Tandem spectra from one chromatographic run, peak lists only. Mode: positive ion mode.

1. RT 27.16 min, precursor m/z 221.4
{73.6, 15},{73.6, 7},{83.0, 6},{87.4, 4},{87.4, 7},{87.4, 3},{87.4, 3},{183.8, 4},{196.6, 10},{196.6, 9},{196.7, 33},{196.7, 6},{196.8, 11},{202.0, 15},{202.1, 54},{202.1, 10},{202.2, 14},{221.4, 100}

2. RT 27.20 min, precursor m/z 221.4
{73.6, 16},{83.0, 6},{87.4, 4},{87.4, 6},{87.4, 3},{196.6, 12},{196.6, 8},{196.7, 5},{196.7, 33},{196.7, 4},{196.7, 8},{196.8, 10},{202.0, 11},{202.0, 5},{202.1, 57},{202.2, 13},{202.2, 3},{221.4, 100}

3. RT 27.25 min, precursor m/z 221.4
{63.7, 3},{71.4, 3},{73.6, 13},{79.8, 3},{83.0, 5},{87.4, 7},{114.9, 3},{119.5, 2},{136.1, 2},{145.4, 3},{183.8, 3},{196.6, 10},{196.7, 32},{196.8, 11},{202.0, 13},{202.1, 56},{202.2, 12},{221.4, 100}

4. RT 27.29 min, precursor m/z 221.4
{55.8, 3},{60.0, 2},{61.4, 3},{73.6, 13},{82.1, 3},{83.0, 6},{87.4, 6},{112.1, 3},{141.9, 2},{152.3, 3},{196.6, 10},{196.7, 33},{196.8, 11},{200.0, 2},{202.0, 13},{202.1, 58},{202.1, 14},{221.4, 100}

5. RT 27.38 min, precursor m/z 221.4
{73.6, 15},{79.5, 3},{83.0, 6},{85.1, 3},{87.4, 6},{105.1, 3},{116.4, 2},{126.0, 2},{143.8, 2},{183.9, 2},{196.6, 11},{196.7, 35},{196.8, 8},{202.0, 15},{202.1, 55},{207.9, 3},{221.5, 100}

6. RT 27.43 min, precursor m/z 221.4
{53.3, 3},{73.0, 2},{73.6, 10},{78.9, 2},{83.0, 7},{87.4, 7},{90.0, 3},{91.3, 3},{115.8, 3},{183.8, 3},{196.6, 10},{196.7, 33},{196.7, 11},{202.1, 59},{221.5, 100}

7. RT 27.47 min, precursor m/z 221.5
{69.0, 2},{73.6, 15},{83.0, 5},{87.4, 7},{89.8, 2},{121.8, 2},{183.8, 4},{188.3, 3},{196.6, 10},{196.7, 32},{196.7, 11},{202.0, 12},{202.1, 58},{202.2, 11},{221.5, 100}

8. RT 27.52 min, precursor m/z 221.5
{59.3, 3},{73.6, 14},{75.0, 2},{76.0, 2},{83.0, 6},{87.4, 6},{88.0, 2},{89.1, 2},{90.1, 3},{95.4, 4},{153.0, 2},{196.6, 10},{196.7, 30},{196.7, 10},{202.0, 16},{202.1, 56},{202.2, 14},{221.5, 100}

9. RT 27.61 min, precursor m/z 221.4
{52.9, 3},{69.1, 3},{73.6, 12},{83.0, 7},{84.1, 2},{87.4, 6},{90.1, 2},{129.3, 3},{183.8, 4},{196.6, 11},{196.7, 34},{196.7, 11},{202.1, 59},{202.2, 14},{221.4, 100}

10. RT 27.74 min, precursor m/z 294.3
{73.6, 3},{73.6, 6},{73.6, 12},{83.0, 6},{87.4, 3},{87.4, 9},{196.6, 10},{196.6, 9},{196.7, 34},{196.7, 6},{196.7, 9},{202.0, 13},{202.0, 8},{202.1, 56},{202.1, 15},{221.4, 100},{294.2, 3},{294.3, 34}

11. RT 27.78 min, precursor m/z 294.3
{83.0, 5},{87.4, 3},{87.4, 5},{196.6, 10},{196.6, 9},{196.7, 32},{196.7, 4},{196.7, 6},{196.7, 11},{202.0, 17},{202.1, 55},{202.2, 16},{202.2, 4},{221.4, 100},{221.5, 3},{294.3, 46}

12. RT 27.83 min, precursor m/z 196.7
{55.4, 53},{73.6, 11},{73.6, 41},{73.6, 21},{83.0, 22},{87.4, 8},{87.4, 24},{87.4, 14},{145.6, 8},{157.9, 9},{182.7, 8},{196.5, 11},{196.6, 34},{196.6, 25},{196.7, 100},{196.7, 23},{196.7, 28},{196.8, 9}

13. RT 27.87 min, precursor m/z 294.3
{73.6, 12},{83.0, 5},{87.4, 6},{183.6, 3},{196.6, 11},{196.7, 32},{196.7, 11},{202.1, 55},{202.2, 15},{221.4, 100},{294.3, 43}

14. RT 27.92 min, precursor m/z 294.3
{83.0, 6},{87.4, 7},{183.8, 3},{196.6, 10},{196.7, 32},{196.7, 9},{202.0, 16},{202.1, 56},{221.4, 100},{294.3, 39}

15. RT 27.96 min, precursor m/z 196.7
{55.4, 54},{73.6, 18},{73.6, 41},{73.6, 19},{78.8, 9},{83.0, 23},{87.4, 9},{87.4, 10},{87.4, 18},{183.8, 10},{186.9, 9},{196.5, 10},{196.6, 29},{196.6, 26},{196.7, 100},{196.7, 20},{196.7, 29},{196.8, 9}

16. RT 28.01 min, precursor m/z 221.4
{51.1, 2},{73.1, 2},{73.6, 14},{83.0, 6},{87.4, 6},{90.1, 3},{130.2, 2},{165.8, 3},{177.0, 2},{183.8, 4},{196.6, 10},{196.7, 34},{196.7, 10},{202.1, 52},{221.4, 100}

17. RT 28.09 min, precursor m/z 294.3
{73.6, 6},{73.6, 14},{83.0, 6},{87.4, 4},{87.4, 7},{196.6, 4},{196.6, 10},{196.6, 8},{196.7, 34},{196.7, 4},{196.7, 11},{202.0, 13},{202.1, 58},{202.1, 7},{202.2, 13},{221.4, 100},{294.3, 9},{294.3, 48}

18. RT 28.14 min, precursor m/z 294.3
{73.6, 18},{83.0, 6},{87.4, 3},{87.4, 5},{87.4, 3},{140.7, 4},{196.6, 9},{196.6, 9},{196.7, 5},{196.7, 31},{196.7, 7},{196.7, 11},{202.0, 14},{202.1, 57},{202.1, 14},{221.4, 100},{294.3, 47},{294.3, 5}

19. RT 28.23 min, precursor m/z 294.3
{73.6, 14},{83.0, 7},{87.4, 7},{183.8, 4},{196.6, 11},{196.7, 33},{196.7, 11},{202.1, 58},{202.2, 15},{221.4, 100},{294.3, 47}

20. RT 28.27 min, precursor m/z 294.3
{83.0, 7},{87.4, 8},{196.6, 10},{196.6, 7},{196.7, 34},{196.7, 6},{196.7, 10},{202.0, 13},{202.0, 3},{202.0, 5},{202.1, 57},{202.1, 5},{202.1, 15},{221.4, 100},{294.3, 48},{294.3, 10}

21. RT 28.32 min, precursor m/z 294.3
{73.6, 13},{83.0, 7},{87.4, 7},{183.8, 4},{196.6, 9},{196.7, 33},{196.7, 10},{202.0, 14},{202.1, 56},{221.5, 100},{294.3, 45}

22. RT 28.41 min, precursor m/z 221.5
{73.6, 6},{73.6, 14},{73.6, 8},{83.0, 6},{87.4, 8},{87.4, 4},{183.8, 4},{196.5, 4},{196.6, 11},{196.6, 10},{196.7, 32},{196.7, 7},{196.7, 11},{202.0, 14},{202.1, 57},{202.1, 16},{221.4, 8},{221.5, 100}

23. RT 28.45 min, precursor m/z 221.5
{64.0, 2},{73.6, 12},{77.9, 2},{83.0, 7},{87.4, 6},{104.1, 3},{117.5, 3},{122.0, 2},{143.0, 3},{154.1, 3},{196.6, 11},{196.7, 35},{196.7, 9},{202.0, 15},{202.1, 58},{221.5, 100}

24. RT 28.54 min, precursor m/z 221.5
{62.9, 3},{69.1, 2},{72.4, 3},{73.6, 13},{74.1, 3},{83.0, 5},{87.4, 8},{90.1, 3},{121.1, 3},{133.0, 3},{190.2, 2},{192.1, 3},{196.5, 3},{196.6, 11},{196.7, 33},{196.7, 10},{202.1, 58},{221.5, 100}

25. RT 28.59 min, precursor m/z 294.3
{73.6, 13},{83.0, 6},{87.4, 4},{87.4, 7},{196.6, 10},{196.7, 31},{196.7, 11},{202.0, 15},{202.1, 54},{202.1, 16},{221.5, 100},{285.5, 3},{294.3, 46}

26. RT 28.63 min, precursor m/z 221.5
{55.3, 3},{73.6, 15},{83.0, 6},{87.4, 7},{88.9, 2},{130.7, 2},{142.3, 2},{147.2, 3},{183.0, 3},{196.6, 10},{196.7, 32},{196.7, 9},{202.0, 14},{202.0, 4},{202.1, 57},{202.1, 13},{221.5, 100}

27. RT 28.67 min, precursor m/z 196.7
{55.4, 48},{73.6, 19},{73.6, 34},{73.6, 15},{83.0, 16},{87.4, 9},{87.4, 22},{87.4, 9},{126.0, 9},{147.1, 9},{183.8, 10},{196.6, 10},{196.6, 30},{196.6, 22},{196.7, 100},{196.7, 20},{196.7, 28},{196.8, 8}

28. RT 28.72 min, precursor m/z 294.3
{73.6, 6},{73.6, 14},{83.0, 6},{87.4, 8},{196.6, 9},{196.6, 9},{196.7, 33},{196.7, 6},{196.7, 10},{202.0, 15},{202.1, 52},{202.1, 3},{202.1, 15},{221.5, 100},{294.2, 4},{294.3, 6},{294.3, 13},{294.3, 39}

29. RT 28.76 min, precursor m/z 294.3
{73.6, 15},{83.0, 6},{87.4, 7},{183.7, 3},{196.6, 10},{196.7, 32},{202.0, 14},{202.1, 57},{221.5, 100},{294.3, 47}

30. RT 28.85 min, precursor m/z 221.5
{73.6, 10},{83.0, 5},{87.4, 7},{90.1, 3},{93.1, 3},{157.5, 3},{174.1, 3},{183.8, 3},{196.6, 9},{196.7, 32},{196.7, 8},{202.0, 15},{202.1, 57},{221.5, 100}

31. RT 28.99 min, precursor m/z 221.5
{73.6, 3},{73.6, 7},{73.6, 15},{83.0, 6},{85.3, 3},{87.4, 4},{87.4, 6},{158.4, 3},{196.6, 10},{196.6, 8},{196.7, 33},{196.7, 6},{196.7, 10},{202.0, 14},{202.1, 57},{202.1, 4},{202.1, 14},{221.5, 100}

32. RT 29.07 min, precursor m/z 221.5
{59.6, 3},{72.1, 2},{73.6, 13},{78.9, 2},{83.0, 5},{87.4, 7},{92.1, 2},{102.0, 2},{111.1, 2},{149.0, 2},{183.8, 3},{193.2, 3},{196.6, 10},{196.7, 32},{196.7, 10},{202.0, 15},{202.1, 56},{221.5, 100}

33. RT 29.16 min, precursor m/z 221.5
{61.7, 3},{73.6, 14},{83.0, 6},{87.4, 7},{93.3, 3},{106.7, 3},{183.6, 3},{183.9, 3},{196.6, 11},{196.7, 33},{196.7, 11},{202.0, 57},{202.2, 3},{221.5, 100}

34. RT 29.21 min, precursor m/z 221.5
{56.1, 3},{73.6, 15},{74.0, 2},{83.0, 7},{87.4, 7},{140.7, 3},{183.8, 5},{196.6, 10},{196.7, 33},{196.7, 9},{202.0, 16},{202.0, 56},{216.1, 3},{221.5, 100}

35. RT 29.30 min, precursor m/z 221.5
{57.0, 2},{64.0, 2},{73.6, 16},{77.0, 2},{81.0, 2},{83.0, 7},{87.4, 8},{87.9, 3},{151.9, 2},{183.8, 4},{196.6, 10},{196.7, 33},{196.7, 9},{202.0, 58},{205.9, 2},{221.5, 100}

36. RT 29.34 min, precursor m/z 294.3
{73.6, 15},{83.0, 5},{87.4, 6},{87.4, 3},{196.6, 10},{196.6, 7},{196.7, 34},{196.7, 7},{196.7, 11},{202.0, 16},{202.0, 56},{202.1, 15},{221.5, 100},{294.3, 47},{294.4, 4}

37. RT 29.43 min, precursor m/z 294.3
{83.0, 5},{87.4, 8},{183.8, 3},{196.5, 3},{196.6, 3},{196.6, 10},{196.6, 8},{196.7, 33},{196.7, 3},{196.7, 7},{196.7, 9},{202.0, 16},{202.0, 57},{202.1, 17},{221.5, 100},{294.3, 46}

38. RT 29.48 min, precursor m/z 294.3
{73.6, 14},{83.0, 5},{87.4, 6},{87.4, 3},{196.3, 3},{196.6, 11},{196.7, 33},{196.7, 10},{202.0, 16},{202.0, 55},{202.1, 15},{221.5, 100},{294.3, 46}

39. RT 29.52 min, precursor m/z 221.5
{73.6, 16},{83.0, 6},{87.4, 4},{87.4, 7},{87.4, 3},{100.3, 3},{183.6, 4},{196.6, 4},{196.6, 10},{196.6, 7},{196.6, 33},{196.7, 5},{196.7, 11},{202.0, 19},{202.0, 58},{202.1, 17},{202.2, 4},{221.5, 100}

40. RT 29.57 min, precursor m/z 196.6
{51.6, 8},{55.4, 48},{73.6, 43},{73.6, 14},{83.0, 16},{87.4, 22},{87.4, 8},{87.4, 12},{90.1, 8},{103.4, 8},{140.5, 8},{182.9, 8},{183.7, 9},{196.6, 33},{196.6, 16},{196.7, 100},{196.7, 17},{196.7, 28}

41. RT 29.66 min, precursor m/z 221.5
{73.6, 6},{73.6, 13},{83.0, 7},{87.4, 3},{87.4, 6},{90.2, 3},{138.0, 3},{183.8, 3},{196.6, 9},{196.6, 8},{196.6, 4},{196.7, 34},{196.7, 5},{196.7, 11},{202.0, 17},{202.0, 56},{202.1, 17},{221.5, 100}

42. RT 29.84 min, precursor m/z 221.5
{58.0, 3},{73.6, 12},{73.6, 4},{83.0, 6},{87.4, 6},{90.1, 3},{183.0, 3},{183.8, 3},{187.9, 2},{196.6, 11},{196.6, 33},{196.7, 10},{202.0, 57},{221.5, 100}

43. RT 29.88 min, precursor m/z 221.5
{73.6, 3},{73.6, 16},{73.6, 3},{83.0, 4},{87.4, 3},{87.4, 7},{87.4, 3},{183.7, 3},{183.8, 4},{196.6, 11},{196.6, 8},{196.6, 32},{196.7, 4},{196.7, 10},{202.0, 15},{202.0, 56},{202.1, 16},{221.5, 100}

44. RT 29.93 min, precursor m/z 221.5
{73.6, 12},{73.6, 8},{83.0, 6},{87.4, 4},{87.4, 7},{196.5, 3},{196.6, 12},{196.6, 8},{196.6, 33},{196.7, 4},{196.7, 7},{196.7, 10},{202.0, 14},{202.0, 4},{202.0, 58},{202.1, 3},{202.1, 15},{221.5, 100}

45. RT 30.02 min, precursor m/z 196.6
{55.4, 52},{66.0, 8},{73.6, 43},{74.0, 8},{80.5, 8},{82.0, 9},{83.0, 18},{87.4, 20},{87.4, 11},{88.3, 8},{93.3, 8},{122.6, 8},{196.5, 11},{196.6, 31},{196.6, 27},{196.6, 100},{196.7, 22},{196.7, 28}

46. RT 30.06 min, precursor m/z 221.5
{73.6, 15},{83.0, 6},{87.4, 5},{93.1, 2},{140.2, 2},{147.2, 2},{196.6, 12},{196.6, 31},{196.7, 9},{202.0, 56},{221.5, 100}

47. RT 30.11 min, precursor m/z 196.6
{55.4, 52},{73.6, 33},{83.0, 16},{87.4, 23},{122.1, 7},{140.7, 11},{183.8, 13},{196.6, 33},{196.6, 100},{196.7, 31}

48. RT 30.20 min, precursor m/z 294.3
{73.6, 3},{73.6, 16},{83.0, 7},{87.4, 4},{87.4, 7},{196.6, 7},{196.6, 8},{196.6, 33},{196.7, 7},{196.7, 11},{202.0, 15},{202.0, 56},{202.1, 15},{221.5, 100},{294.3, 4},{294.3, 48},{294.4, 3}

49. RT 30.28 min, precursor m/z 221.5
{64.1, 3},{67.9, 3},{73.6, 17},{83.0, 4},{87.4, 7},{93.3, 3},{106.1, 2},{113.0, 3},{136.1, 2},{148.1, 2},{196.6, 33},{196.7, 10},{202.0, 55},{210.0, 2},{221.5, 100}

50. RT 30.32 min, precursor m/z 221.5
{63.0, 2},{73.6, 6},{73.6, 12},{83.0, 5},{87.4, 8},{87.8, 3},{118.0, 2},{138.0, 3},{183.8, 3},{196.2, 3},{196.6, 9},{196.6, 34},{196.7, 10},{202.0, 59},{221.5, 100}

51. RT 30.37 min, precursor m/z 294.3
{73.6, 18},{83.0, 5},{87.4, 3},{87.4, 7},{183.4, 3},{196.6, 9},{196.6, 32},{196.7, 11},{202.0, 17},{202.0, 57},{221.5, 100},{221.5, 5},{294.3, 51}

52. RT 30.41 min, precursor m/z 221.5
{73.6, 12},{83.0, 6},{87.4, 3},{87.4, 7},{87.4, 4},{147.7, 3},{196.5, 3},{196.6, 11},{196.6, 8},{196.6, 33},{196.7, 7},{196.7, 11},{202.0, 14},{202.0, 58},{202.1, 14},{221.5, 100},{221.5, 3},{221.5, 4}

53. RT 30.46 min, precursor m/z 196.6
{55.4, 49},{65.4, 9},{69.9, 8},{73.6, 37},{73.6, 25},{79.6, 8},{83.0, 13},{87.4, 21},{88.0, 9},{90.1, 9},{176.6, 9},{183.8, 11},{196.5, 12},{196.6, 29},{196.6, 27},{196.6, 100},{196.7, 14},{196.7, 31}

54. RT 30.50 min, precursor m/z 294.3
{73.6, 14},{83.0, 5},{87.4, 6},{87.4, 4},{196.6, 10},{196.6, 32},{196.7, 11},{202.0, 57},{221.5, 100},{294.3, 47}

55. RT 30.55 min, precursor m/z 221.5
{51.0, 2},{71.0, 2},{73.6, 16},{83.0, 6},{87.4, 6},{94.5, 3},{132.0, 2},{180.2, 2},{183.8, 4},{196.6, 9},{196.6, 32},{196.7, 10},{202.0, 16},{202.0, 55},{204.2, 2},{219.0, 2},{221.5, 100}

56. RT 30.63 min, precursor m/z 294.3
{73.6, 17},{83.0, 6},{87.4, 7},{196.6, 12},{196.6, 6},{196.6, 32},{196.7, 6},{196.7, 10},{202.0, 16},{202.0, 55},{202.1, 17},{221.5, 100},{294.3, 4},{294.3, 49},{294.4, 3}

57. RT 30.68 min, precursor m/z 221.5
{73.6, 13},{83.0, 7},{87.4, 3},{87.4, 5},{124.0, 3},{129.3, 3},{157.9, 3},{196.5, 3},{196.5, 4},{196.6, 8},{196.6, 8},{196.6, 30},{196.7, 5},{196.7, 8},{202.0, 14},{202.0, 56},{202.1, 14},{221.5, 100}

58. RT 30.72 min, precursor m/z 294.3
{73.6, 14},{83.0, 6},{87.4, 6},{196.6, 10},{196.6, 34},{196.7, 8},{202.0, 56},{221.5, 100},{294.3, 42}

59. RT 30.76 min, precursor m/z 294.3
{73.6, 15},{83.0, 7},{87.4, 6},{183.6, 3},{196.6, 10},{196.6, 33},{196.7, 10},{202.0, 56},{221.5, 100},{294.3, 46}

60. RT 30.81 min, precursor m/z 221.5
{53.9, 2},{73.6, 14},{83.0, 6},{87.4, 5},{90.1, 3},{102.3, 3},{126.0, 2},{138.4, 3},{139.2, 3},{163.9, 2},{183.7, 3},{196.6, 12},{196.6, 32},{196.7, 10},{202.0, 17},{202.0, 57},{202.1, 16},{221.5, 100}

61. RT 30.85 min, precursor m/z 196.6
{55.4, 49},{59.3, 9},{68.9, 7},{72.0, 7},{73.6, 36},{79.0, 8},{83.0, 18},{87.4, 24},{160.3, 9},{183.8, 10},{196.6, 30},{196.6, 100},{196.7, 32}

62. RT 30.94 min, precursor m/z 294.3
{73.6, 16},{76.2, 3},{83.0, 5},{87.4, 8},{196.6, 9},{196.6, 32},{196.7, 9},{202.0, 55},{221.5, 100},{294.3, 48}

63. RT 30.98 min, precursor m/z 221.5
{73.6, 16},{83.0, 6},{87.4, 7},{87.4, 4},{183.8, 3},{196.6, 10},{196.6, 6},{196.6, 34},{196.7, 5},{196.7, 11},{202.0, 15},{202.0, 4},{202.0, 57},{202.1, 4},{202.1, 15},{221.5, 5},{221.5, 100},{221.5, 4}

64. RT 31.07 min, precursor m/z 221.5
{73.6, 14},{73.6, 4},{83.0, 6},{87.4, 4},{87.4, 6},{87.4, 4},{183.8, 3},{189.3, 3},{196.6, 10},{196.6, 7},{196.6, 33},{196.7, 3},{196.7, 4},{196.7, 10},{202.0, 14},{202.0, 57},{202.1, 14},{221.5, 100}

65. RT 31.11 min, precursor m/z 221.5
{73.6, 7},{73.6, 14},{83.0, 6},{87.4, 3},{87.4, 6},{87.4, 4},{109.1, 3},{181.6, 3},{196.5, 9},{196.6, 9},{196.6, 33},{196.7, 7},{196.7, 11},{202.0, 17},{202.0, 56},{202.1, 15},{202.2, 3},{221.5, 100}

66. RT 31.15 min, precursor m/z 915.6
{294.2, 5},{294.3, 43},{294.4, 5},{312.1, 4},{332.0, 18},{363.9, 4},{405.1, 4},{560.9, 3},{562.0, 4},{562.8, 6},{645.3, 100},{646.3, 6},{673.4, 45},{674.4, 5},{786.5, 9},{809.1, 4},{858.3, 7}

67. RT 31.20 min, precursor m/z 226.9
{68.4, 3},{73.6, 16},{83.0, 6},{87.4, 7},{91.0, 10},{138.0, 3},{196.5, 4},{196.6, 10},{196.6, 8},{196.6, 31},{196.7, 4},{196.7, 5},{196.7, 10},{202.0, 15},{202.0, 57},{202.1, 15},{221.5, 100}

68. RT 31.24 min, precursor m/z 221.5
{73.6, 14},{73.6, 7},{83.0, 5},{87.4, 4},{87.4, 7},{87.4, 5},{88.9, 3},{183.8, 3},{183.9, 3},{196.5, 12},{196.6, 7},{196.6, 32},{196.7, 5},{196.7, 12},{202.0, 16},{202.0, 58},{202.1, 15},{221.5, 100}

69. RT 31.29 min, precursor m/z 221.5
{58.0, 2},{73.6, 13},{77.6, 3},{83.0, 6},{87.4, 6},{110.4, 3},{196.6, 11},{196.6, 33},{196.7, 11},{202.0, 55},{202.4, 3},{204.2, 2},{221.5, 100}

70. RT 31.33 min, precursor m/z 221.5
{67.7, 3},{73.6, 17},{74.4, 3},{83.0, 6},{87.4, 6},{133.2, 2},{161.9, 2},{178.8, 3},{195.1, 2},{196.6, 11},{196.6, 32},{196.7, 10},{202.0, 56},{204.6, 3},{221.5, 100}

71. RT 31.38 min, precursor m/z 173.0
{55.4, 18},{56.6, 3},{73.6, 19},{83.0, 9},{87.4, 4},{87.4, 10},{87.4, 4},{114.6, 3},{131.9, 100},{143.4, 3},{147.7, 4}

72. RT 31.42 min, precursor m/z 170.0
{55.4, 6},{71.0, 20},{73.6, 6},{89.9, 4},{112.0, 52},{128.0, 5},{128.9, 100}

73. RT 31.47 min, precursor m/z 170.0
{55.4, 5},{71.0, 20},{72.9, 3},{73.6, 4},{89.9, 3},{112.0, 52},{114.0, 3},{128.0, 6},{128.9, 100}

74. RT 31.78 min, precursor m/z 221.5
{54.0, 2},{73.6, 11},{77.3, 3},{83.0, 5},{87.4, 6},{90.1, 3},{99.0, 2},{180.8, 3},{183.8, 3},{196.5, 13},{196.6, 31},{196.7, 11},{202.0, 59},{221.5, 100}

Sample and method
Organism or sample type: Actinomycetes
Preparation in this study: Actinomycete culture extracts (ethyl acetate, DCM/MeOH and other fractions); UltiMate 3000 UPLC with Bruker Maxis Q-TOF, ESI.
Data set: T ISH SEVEN STRAIN MODELLING
